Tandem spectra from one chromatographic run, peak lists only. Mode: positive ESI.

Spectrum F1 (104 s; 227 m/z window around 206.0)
s, above 50% of base peak	119.019
m, 10-50%	149.972, 137.030, 131.961, 116.986, 101.011, 100.116, 98.979, 95.054, 85.035, 69.034, 59.061, 57.935, 55.055

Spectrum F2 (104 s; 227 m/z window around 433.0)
s, above 50% of base peak	210.149, 98.988, 59.061, 55.055
m, 10-50%	337.212, 281.108, 228.160, 215.097, 149.024, 100.116, 91.060, 79.059, 71.086, 57.070

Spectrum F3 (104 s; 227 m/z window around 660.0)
s, above 50% of base peak	156.954, 91.063
m, 10-50%	599.400, 299.062, 237.080, 225.043, 182.154, 167.056, 164.921, 136.062, 100.115, 80.955, 73.047, 59.061

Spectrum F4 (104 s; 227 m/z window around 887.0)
s, above 50% of base peak	156.954
m, 10-50%	299.063, 188.902, 187.058, 172.928, 167.055, 91.063, 80.955
w, below 10%	832.239, 239.095, 225.043, 89.114, 73.047, 72.081

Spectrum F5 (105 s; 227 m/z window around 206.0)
s, above 50% of base peak	119.019
m, 10-50%	149.972, 137.030, 131.962, 101.011, 100.116, 98.979, 85.035, 71.940, 69.034, 59.061, 58.065, 57.935, 55.055

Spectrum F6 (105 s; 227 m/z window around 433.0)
s, above 50% of base peak	210.149, 98.988, 59.061, 55.055
m, 10-50%	337.212, 228.160, 215.097, 149.024, 100.116, 91.063, 91.060, 71.086, 67.054, 57.070

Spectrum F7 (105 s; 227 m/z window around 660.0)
s, above 50% of base peak	156.954, 91.063
m, 10-50%	299.062, 237.079, 225.043, 210.149, 188.902, 182.154, 167.056, 136.062, 100.116, 80.955, 73.047, 59.061

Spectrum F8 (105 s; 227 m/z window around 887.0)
s, above 50% of base peak	156.954
m, 10-50%	299.062, 188.902, 187.058, 172.928, 167.056, 91.063, 89.113, 80.955
w, below 10%	832.240, 285.010, 239.096, 73.047, 72.081

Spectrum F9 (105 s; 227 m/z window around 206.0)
s, above 50% of base peak	119.019
m, 10-50%	149.972, 137.030, 131.962, 101.011, 100.116, 98.979, 85.035, 71.940, 69.034, 59.061, 58.065, 57.935, 55.055

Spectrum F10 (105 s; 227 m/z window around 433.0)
s, above 50% of base peak	210.149, 98.988, 59.061, 55.055
m, 10-50%	337.212, 281.108, 228.160, 215.097, 149.024, 100.116, 91.060, 71.086, 67.054, 57.070

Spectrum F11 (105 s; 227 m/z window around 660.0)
s, above 50% of base peak	156.954, 91.063
m, 10-50%	599.401, 371.102, 237.080, 225.044, 187.058, 182.154, 167.056, 136.062, 100.116, 80.955, 73.047, 59.061

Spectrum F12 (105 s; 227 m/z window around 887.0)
s, above 50% of base peak	156.954
m, 10-50%	188.902, 187.058, 172.928, 167.056, 91.063, 89.114, 80.955
w, below 10%	832.240, 299.062, 239.096, 225.044, 73.047, 72.081

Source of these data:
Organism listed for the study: Air samples (PM2.5)
MS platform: Q Exactive HF-X
Study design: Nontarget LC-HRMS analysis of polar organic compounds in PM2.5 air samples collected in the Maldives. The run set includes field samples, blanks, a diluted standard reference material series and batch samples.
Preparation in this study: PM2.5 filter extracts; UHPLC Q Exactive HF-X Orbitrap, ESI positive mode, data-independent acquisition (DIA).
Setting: ambient air, Maldives
Method: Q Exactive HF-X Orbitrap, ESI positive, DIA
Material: PM2.5 air sample
Study: MCOH LC-Orbitrap HRMS ESI+ POC Dataset
Keywords: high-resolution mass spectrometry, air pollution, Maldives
